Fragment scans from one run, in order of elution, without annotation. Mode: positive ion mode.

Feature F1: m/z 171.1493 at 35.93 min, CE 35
dominant (over 50%):
89.1006
minor (up to 15%):
72.0462,130.0365,150.1681,153.0906

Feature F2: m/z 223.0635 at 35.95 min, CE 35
dominant (over 50%):
207.0452
minor (up to 15%):
209.0737

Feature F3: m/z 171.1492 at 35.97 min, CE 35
dominant (over 50%):
89.1259
intermediate (15 to 50%):
72.0733
minor (up to 15%):
153.1458

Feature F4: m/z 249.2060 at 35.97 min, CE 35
dominant (over 50%):
114.9111,117.0334,175.0620
intermediate (15 to 50%):
101.1367,191.1411,207.0695
minor (up to 15%):
95.0652,113.0754,115.9548,127.1262,133.1092,134.9266,151.0978,158.9480,161.1676,179.0795,185.1265,187.0952,189.1923,193.2486,208.1490,236.8549

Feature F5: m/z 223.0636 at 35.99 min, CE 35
dominant (over 50%):
207.0565
minor (up to 15%):
209.0965

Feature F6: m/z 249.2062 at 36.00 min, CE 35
dominant (over 50%):
173.0569
intermediate (15 to 50%):
117.0433,174.9842,231.1129
minor (up to 15%):
81.1108,101.0198,105.0197,139.0945,146.9282,150.9938,171.0819,189.0203,191.0192,193.2186,203.1952,207.1843,208.0589,232.9960

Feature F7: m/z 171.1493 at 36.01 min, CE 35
dominant (over 50%):
143.0190,153.0822
intermediate (15 to 50%):
113.0710,115.1254,130.0184,135.1496,150.1422,156.1614,162.0700
minor (up to 15%):
87.0323,106.9988,114.1110,121.0895,127.1611,129.1490,148.0085,158.9619

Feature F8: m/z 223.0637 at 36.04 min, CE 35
dominant (over 50%):
207.0924
minor (up to 15%):
208.9881

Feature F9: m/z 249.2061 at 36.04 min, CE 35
dominant (over 50%):
173.0755
intermediate (15 to 50%):
114.9534,117.0566,175.2220,231.2739
minor (up to 15%):
81.0376,101.0156,165.1149,189.2030,191.1609,193.1549,207.1369,208.0932,221.2235,246.3019

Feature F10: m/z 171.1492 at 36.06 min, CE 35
dominant (over 50%):
143.1799,153.1165
intermediate (15 to 50%):
101.1298,125.0914,130.1295,150.8837,156.0435,161.8941
minor (up to 15%):
76.9996,83.0765,95.1248,109.1185,112.9590,114.9000,128.0987,136.1532,150.0951,154.0653,156.9132

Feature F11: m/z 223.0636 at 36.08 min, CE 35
dominant (over 50%):
207.0673
minor (up to 15%):
209.0439

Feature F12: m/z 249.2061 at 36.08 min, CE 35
dominant (over 50%):
173.0795
intermediate (15 to 50%):
115.0592,117.0820,175.0246,231.2662
minor (up to 15%):
97.1311,101.0231,122.9584,133.0507,137.1786,159.2011,166.9902,189.1273,191.1443,193.2249,208.2248,213.2487,228.7844,232.1915,234.1475

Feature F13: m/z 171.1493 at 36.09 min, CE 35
dominant (over 50%):
153.1049
intermediate (15 to 50%):
130.1087,143.1500,150.0863,156.1427
minor (up to 15%):
59.0763,93.0801,109.0562,112.9824,121.1574,125.1091,131.0321,138.9464,142.1638,148.1349,150.8220,154.1521,157.1124,158.8058,165.0093

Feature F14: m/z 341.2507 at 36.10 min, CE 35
dominant (over 50%):
323.2077
minor (up to 15%):
135.1506,231.1072,305.2261

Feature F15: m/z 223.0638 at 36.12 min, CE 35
dominant (over 50%):
207.0870
minor (up to 15%):
209.0777

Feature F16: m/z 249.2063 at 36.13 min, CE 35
dominant (over 50%):
117.0501,173.1799,175.0268
intermediate (15 to 50%):
101.0922,115.1221,231.0918
minor (up to 15%):
159.1158,189.1151,190.9911,193.0731,203.1475,221.2469

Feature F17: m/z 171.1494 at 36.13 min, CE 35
dominant (over 50%):
153.0847
intermediate (15 to 50%):
111.0922,113.0696,125.1587,130.1062,135.0128,143.1900,154.0958,156.1701,161.8561
minor (up to 15%):
79.0678,89.9344,93.0376,99.1342,126.1500,127.0936,139.0637,140.1087,151.1959

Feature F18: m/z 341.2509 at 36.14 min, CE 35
dominant (over 50%):
323.2581
minor (up to 15%):
135.0387,149.1463,161.1592,247.2834,305.1631

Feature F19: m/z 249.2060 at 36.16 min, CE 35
dominant (over 50%):
117.1256,173.2224,174.9611
intermediate (15 to 50%):
114.9259,231.0153
minor (up to 15%):
116.0012,133.0812,137.1776,159.1523,165.0760,167.1910,189.1980,191.0084,192.9935,207.1063,208.0733

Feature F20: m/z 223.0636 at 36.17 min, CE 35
dominant (over 50%):
207.0564
minor (up to 15%):
205.1013,209.0013

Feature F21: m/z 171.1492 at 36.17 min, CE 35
dominant (over 50%):
89.1095
minor (up to 15%):
130.0599,153.1795

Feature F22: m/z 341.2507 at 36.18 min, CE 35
dominant (over 50%):
323.2553
minor (up to 15%):
121.1424,149.1571,247.2277,299.3040,305.2921

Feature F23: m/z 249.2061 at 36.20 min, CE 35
dominant (over 50%):
117.0717,173.2141,174.9916
intermediate (15 to 50%):
101.0051,158.9446,231.0193
minor (up to 15%):
95.0607,123.1173,132.9765,191.0652,193.2092,203.2440,207.0396,208.0847,221.2729,229.1871,233.8376

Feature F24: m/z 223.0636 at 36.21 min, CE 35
dominant (over 50%):
207.0654
minor (up to 15%):
205.0723,209.0653

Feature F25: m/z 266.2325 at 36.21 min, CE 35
dominant (over 50%):
249.0872
intermediate (15 to 50%):
248.2499
minor (up to 15%):
130.9314,168.2084,230.0617,235.0791,238.1669,250.9720

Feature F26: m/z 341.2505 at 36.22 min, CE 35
dominant (over 50%):
323.2108
minor (up to 15%):
121.0310,231.2556,247.3086,305.2089

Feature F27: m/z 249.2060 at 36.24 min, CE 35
dominant (over 50%):
173.0087
intermediate (15 to 50%):
101.0975,114.9538,175.1201,230.9602
minor (up to 15%):
132.9688,135.1166,159.0716,190.9802,193.1123,207.1124,209.1111,228.8602,230.0001

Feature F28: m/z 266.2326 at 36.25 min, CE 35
dominant (over 50%):
249.2338
minor (up to 15%):
123.1456,225.1155,251.1135

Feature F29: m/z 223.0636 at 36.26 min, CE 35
dominant (over 50%):
207.0412
minor (up to 15%):
208.9846

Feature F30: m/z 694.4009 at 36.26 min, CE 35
dominant (over 50%):
261.2729,497.4323,659.2486,676.3293
intermediate (15 to 50%):
264.0593,357.7712,428.2637,441.8596,468.4811,493.3751,507.4315,514.7295,530.5812,532.6564,540.5485,566.4207,589.2809,595.7996,642.6679,651.1910,663.4420,676.9882

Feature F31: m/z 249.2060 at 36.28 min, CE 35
dominant (over 50%):
117.0774,172.9780,174.9397
intermediate (15 to 50%):
101.0760,114.9825
minor (up to 15%):
133.1291,135.0764,159.1715,191.1066,193.0842,207.0085,231.0129

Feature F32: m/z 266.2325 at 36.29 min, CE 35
dominant (over 50%):
249.1421
minor (up to 15%):
225.0216,250.9665

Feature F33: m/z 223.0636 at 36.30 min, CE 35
dominant (over 50%):
207.0407
minor (up to 15%):
209.0053

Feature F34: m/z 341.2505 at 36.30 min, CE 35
dominant (over 50%):
323.1723
minor (up to 15%):
121.0918,135.0884,161.1576,245.1862,247.2260,305.3159

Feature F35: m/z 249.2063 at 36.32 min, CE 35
dominant (over 50%):
114.9579,117.0310,172.9796
intermediate (15 to 50%):
101.0714,175.0357,230.9855
minor (up to 15%):
133.1790,135.0902,159.0096,191.2472,193.1682,207.1451,208.1542,230.1597

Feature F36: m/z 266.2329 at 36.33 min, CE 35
dominant (over 50%):
248.9496
minor (up to 15%):
251.0861

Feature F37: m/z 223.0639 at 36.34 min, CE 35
dominant (over 50%):
207.0827
minor (up to 15%):
209.0151

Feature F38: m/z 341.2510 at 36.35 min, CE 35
dominant (over 50%):
323.2162
minor (up to 15%):
149.1959,231.1561,247.1507,305.1168

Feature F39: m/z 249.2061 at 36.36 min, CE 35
dominant (over 50%):
114.9727,116.9952,172.9544,174.9344
intermediate (15 to 50%):
231.0557
minor (up to 15%):
133.0968,135.0478,191.0562,193.2173,207.1048,208.9654

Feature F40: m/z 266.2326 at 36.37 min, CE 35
dominant (over 50%):
249.1628
intermediate (15 to 50%):
248.3019
minor (up to 15%):
194.1412,225.1259,238.1646,251.0154

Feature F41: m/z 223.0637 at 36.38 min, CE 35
dominant (over 50%):
207.0652
minor (up to 15%):
209.0650

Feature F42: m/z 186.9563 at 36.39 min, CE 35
dominant (over 50%):
145.9473
intermediate (15 to 50%):
97.0907,115.0728,125.0052,142.9421
minor (up to 15%):
88.0878,129.0090,136.0530,137.9577,142.1264,159.1087,163.9738,169.1395,177.1381

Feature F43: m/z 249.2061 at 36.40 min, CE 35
dominant (over 50%):
115.0000,173.0950,174.9931
intermediate (15 to 50%):
100.9855,230.9634
minor (up to 15%):
99.0811,133.1217,135.1741,189.2144,191.1812,193.0717,207.0590,230.1987,232.1780

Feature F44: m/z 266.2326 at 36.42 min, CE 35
dominant (over 50%):
249.0990
intermediate (15 to 50%):
248.0352
minor (up to 15%):
250.9491,256.8784

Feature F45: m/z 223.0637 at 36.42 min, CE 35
dominant (over 50%):
207.0786
minor (up to 15%):
205.2112,209.0117

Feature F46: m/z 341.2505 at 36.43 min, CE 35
dominant (over 50%):
323.2614
minor (up to 15%):
135.1636,149.1472,305.2191

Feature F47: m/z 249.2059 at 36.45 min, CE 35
dominant (over 50%):
117.0749,172.9859
intermediate (15 to 50%):
100.9931,115.0074,175.1002,231.0778
minor (up to 15%):
133.1034,158.9815,193.0893,207.0507

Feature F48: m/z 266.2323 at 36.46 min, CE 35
dominant (over 50%):
249.1862
minor (up to 15%):
121.0039,150.1467,206.1926,223.8970,225.0239,238.2370,251.0528

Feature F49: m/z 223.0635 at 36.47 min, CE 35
dominant (over 50%):
207.0482
minor (up to 15%):
209.0631

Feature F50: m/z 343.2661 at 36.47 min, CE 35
dominant (over 50%):
325.1946
minor (up to 15%):
307.2268

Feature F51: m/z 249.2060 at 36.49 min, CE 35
dominant (over 50%):
172.9758
intermediate (15 to 50%):
114.9565,116.9889,175.1895,230.9095
minor (up to 15%):
132.9384,135.0721,159.1283,207.0229

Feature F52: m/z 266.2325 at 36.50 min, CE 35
dominant (over 50%):
249.2226
minor (up to 15%):
123.1606,220.2500,226.0514,246.0873,250.9507

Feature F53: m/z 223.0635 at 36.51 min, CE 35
dominant (over 50%):
207.0506
minor (up to 15%):
209.0541

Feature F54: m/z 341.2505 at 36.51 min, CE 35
dominant (over 50%):
323.2166
minor (up to 15%):
121.1592,149.1971,247.2890,305.3285

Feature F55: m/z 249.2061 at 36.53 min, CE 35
dominant (over 50%):
173.1003
intermediate (15 to 50%):
115.0917,116.9756
minor (up to 15%):
133.0742,175.0198,207.1513,231.1519

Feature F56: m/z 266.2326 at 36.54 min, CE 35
dominant (over 50%):
249.1501
intermediate (15 to 50%):
248.2303
minor (up to 15%):
220.2105,225.0526,251.0193,257.1740

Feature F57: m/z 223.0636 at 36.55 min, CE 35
dominant (over 50%):
207.0328
minor (up to 15%):
209.0300

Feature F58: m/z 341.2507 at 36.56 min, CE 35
dominant (over 50%):
323.2040
minor (up to 15%):
109.0962,121.1131,135.1153,247.2124,305.2680

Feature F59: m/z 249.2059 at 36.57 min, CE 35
dominant (over 50%):
173.0044
intermediate (15 to 50%):
115.0137
minor (up to 15%):
175.1523,231.2054

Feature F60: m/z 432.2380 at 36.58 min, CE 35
dominant (over 50%):
387.0793
minor (up to 15%):
263.0410,267.1471,281.0974,369.1116

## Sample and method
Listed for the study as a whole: Physcomitrium patens, blank sample
MS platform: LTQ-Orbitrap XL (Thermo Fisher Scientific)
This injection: treatment: 18O treatment; organism: Physcomitrium patens; strain: Gransden; tissue: gametophore
Dataset: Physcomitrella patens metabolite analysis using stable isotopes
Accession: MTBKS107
